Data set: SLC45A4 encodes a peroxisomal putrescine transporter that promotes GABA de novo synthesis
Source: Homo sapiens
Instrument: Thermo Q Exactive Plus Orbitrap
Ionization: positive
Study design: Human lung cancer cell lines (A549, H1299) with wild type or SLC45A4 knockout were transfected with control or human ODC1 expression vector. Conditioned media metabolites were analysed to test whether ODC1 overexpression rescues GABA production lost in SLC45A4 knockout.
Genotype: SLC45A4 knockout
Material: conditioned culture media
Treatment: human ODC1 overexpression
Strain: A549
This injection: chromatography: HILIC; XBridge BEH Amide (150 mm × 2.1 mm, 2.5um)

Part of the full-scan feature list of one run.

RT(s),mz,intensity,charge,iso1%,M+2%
451,131.047,1.1e5,-,-,-
451,252.171,8.3e4,-,-,-
451,273.043,5.7e4,-,-,-
451,477.161,4.5e4,-,-,-
451,376.095,4.0e4,-,-,-
451,263.017,4.1e4,-,-,-
452,290.965,1.9e5,-,-,-
452,399.178,9.2e4,-,-,-
452,170.056,9.0e4,-,-,-
452,371.047,6.7e4,-,-,-
452,650.396,4.7e4,-,-,-
452,278.131,4.1e4,-,-,-
452,112.040,4.0e4,-,-,-
452,315.128,2.0e5,-,-,-
452,192.044,1.0e5,-,-,-
452,459.017,1.0e5,-,-,-
452,527.143,9.4e4,-,-,-
452,116.082,5.5e4,-,-,-
452,379.031,5.2e4,-,-,-
452,349.065,4.7e4,-,-,-
452,350.326,4.5e4,-,-,-
452,309.217,4.5e4,-,-,-
452,138.066,4.3e4,-,-,-
452,355.232,4.1e4,-,-,-
452,605.085,4.0e4,-,-,-
452,230.175,4.0e4,-,-,-
452,129.066,6.2e4,-,-,-
453,288.290,1.8e5,-,-,-
453,146.118,1.2e5,-,-,-
453,252.095,1.1e5,-,-,-
453,207.014,9.8e4,-,-,-
453,157.050,5.6e4,-,-,-
453,187.030,5.6e4,-,-,-
453,154.102,5.2e4,-,-,-
453,167.118,4.8e4,-,-,-
453,672.408,4.5e4,-,-,-
453,245.044,4.1e4,-,-,-
453,342.212,4.1e4,-,-,-
453,160.097,4.0e4,-,-,-
453,353.074,3.9e4,-,-,-
453,217.106,1.0e5,-,-,-
453,171.062,6.9e4,-,-,-
453,166.098,4.3e4,-,-,-
453,680.479,4.3e4,-,-,-
453,183.113,3.8e4,-,-,-
453,584.356,5.5e4,-,-,-
453,564.359,5.0e4,-,-,-
453,181.139,4.7e4,-,-,-
453,206.067,4.1e4,-,-,-
453,123.100,3.9e4,-,-,-
453,481.317,3.9e4,-,-,-
454,147.134,2.1e5,-,-,-
454,130.097,9.7e4,-,-,-
454,184.133,4.3e4,-,-,-
454,244.264,4.3e4,-,-,-
454,502.179,3.9e4,-,-,-
454,85.029,3.9e4,-,-,-
454,252.189,5.1e4,-,-,-
454,82.053,4.6e4,-,-,-
454,680.442,4.3e4,-,-,-
454,459.303,4.3e4,-,-,-
454,222.062,4.3e4,-,-,-
454,213.160,3.9e4,-,-,-
454,147.021,2.1e5,-,-,-
454,354.113,1.3e5,-,-,-
454,401.207,1.3e5,-,-,-
454,217.107,9.1e4,-,-,-
454,326.254,6.0e4,-,-,-
454,208.118,4.1e4,-,-,-
454,96.056,4.0e4,-,-,-
454,172.133,3.9e4,-,-,-
454,302.196,3.8e4,-,-,-
454,132.057,3.8e4,-,-,-
455,205.147,4.5e4,-,-,-
455,213.022,3.9e4,-,-,-
455,179.128,3.9e4,-,-,-
456,100.040,4.5e4,-,-,-
456,380.254,4.8e4,-,-,-
456,138.066,4.4e4,-,-,-
456,229.068,4.2e4,-,-,-
456,430.265,3.9e4,-,-,-
456,139.050,1.3e5,-,-,-
456,335.181,6.1e4,-,-,-
456,224.186,5.0e4,-,-,-
456,220.118,4.5e4,-,-,-
457,148.082,1.3e5,-,-,-
457,393.265,5.0e4,-,-,-
457,264.253,4.3e4,-,-,-
457,126.091,4.2e4,-,-,-
457,181.134,3.9e4,-,-,-
457,235.154,4.1e4,-,-,-
458,222.170,5.1e4,-,-,-
458,496.303,3.9e4,-,-,-
459,459.304,4.2e4,-,-,-
459,147.134,1.0e5,-,-,-
460,225.196,4.0e4,-,-,-
462,150.014,8.1e4,-,-,-
462,310.222,4.5e4,-,-,-
463,225.148,4.7e4,-,-,-
463,438.379,3.8e4,-,-,-
463,275.110,3.8e4,-,-,-
464,584.357,4.8e4,-,-,-
466,205.147,3.8e4,-,-,-
467,217.107,9.6e4,-,-,-
467,393.265,4.7e4,-,-,-
467,160.133,4.3e4,-,-,-
468,459.304,5.0e4,-,-,-
469,88.040,9.1e4,-,-,-
469,168.077,4.6e4,-,-,-
470,116.035,9.5e4,-,-,-
470,127.123,3.9e4,-,-,-
472,182.978,2.1e5,-,-,-
473,276.950,5.2e4,-,-,-
473,415.278,4.8e4,-,-,-
475,350.327,4.0e4,-,-,-
475,459.304,3.8e4,-,-,-
475,402.117,4.2e4,-,-,-
476,217.106,9.7e4,-,-,-
478,258.110,1.6e5,-,-,-
479,280.092,4.0e4,-,-,-
480,273.167,3.8e4,-,-,-
481,628.383,4.2e4,-,-,-
483,119.086,5.8e4,-,-,-
484,217.107,9.5e4,-,-,-
484,182.123,1.2e5,-,-,-
485,165.097,4.1e4,-,-,-
485,204.106,3.9e4,-,-,-
486,254.005,1.8e5,-,-,-
486,269.016,1.3e5,-,-,-
486,230.989,1.1e5,-,-,-
489,232.023,5.3e4,-,-,-
490,366.139,4.9e4,-,-,-
490,138.030,4.3e4,-,-,-
492,200.201,3.9e4,-,-,-
493,241.116,4.4e4,-,-,-
495,197.968,6.2e4,-,-,-
495,208.935,4.3e4,-,-,-
495,481.317,4.2e4,-,-,-
495,230.140,3.9e4,-,-,-
495,244.264,4.2e4,-,-,-
498,584.357,7.1e4,-,-,-
498,564.359,4.0e4,-,-,-
498,628.383,6.0e4,-,-,-
500,562.845,3.9e4,-,-,-
501,205.033,6.4e4,-,-,-
501,606.871,4.3e4,-,-,-
502,230.175,3.9e4,-,-,-
502,650.396,5.8e4,-,-,-
502,540.832,4.4e4,-,-,-
502,386.239,4.2e4,-,-,-
502,672.409,4.2e4,-,-,-
502,217.106,1.1e5,-,-,-
502,606.370,7.2e4,-,-,-
502,322.213,3.9e4,-,-,-
502,496.304,3.9e4,-,-,-
503,220.044,6.3e4,-,-,-
504,177.038,8.4e4,-,-,-
504,694.422,4.0e4,-,-,-
505,297.057,2.1e5,-,-,-
505,224.128,1.8e5,-,-,-
505,130.159,1.2e5,-,-,-
505,518.317,7.2e4,-,-,-
505,228.983,5.9e4,-,-,-
505,540.330,5.7e4,-,-,-
505,157.974,5.5e4,-,-,-
505,319.039,9.1e4,-,-,-
505,562.343,8.2e4,-,-,-
509,309.217,4.6e4,-,-,-
509,496.304,4.9e4,-,-,-
509,185.165,4.6e4,-,-,-
510,119.086,4.9e4,-,-,-
512,318.264,5.0e4,-,-,-
513,115.123,5.7e4,-,-,-
513,178.881,4.0e4,-,-,-
514,147.169,6.9e4,-,-,-
514,184.889,8.6e4,-,-,-
514,317.209,4.9e4,-,-,-
514,240.180,4.6e4,-,-,-
515,206.129,4.3e4,-,-,-
515,129.139,6.6e4,-,-,-
516,144.928,7.2e4,-,-,-
517,152.203,2.1e5,-,-,-
517,139.011,4.0e4,-,-,-
517,186.995,7.6e4,-,-,-
517,151.197,4.1e4,-,-,-
517,176.997,5.1e4,-,-,-
518,460.276,4.7e4,-,-,-
518,280.954,4.7e4,-,-,-
518,680.442,4.5e4,-,-,-
519,203.934,8.5e4,-,-,-
522,275.110,4.3e4,-,-,-
522,217.107,1.0e5,-,-,-
522,167.049,5.6e4,-,-,-
523,221.139,9.0e4,-,-,-
524,628.382,4.2e4,-,-,-
524,151.087,4.0e4,-,-,-
524,119.086,5.5e4,-,-,-
524,205.143,4.3e4,-,-,-
524,131.056,4.0e4,-,-,-
525,313.931,1.1e5,-,-,-
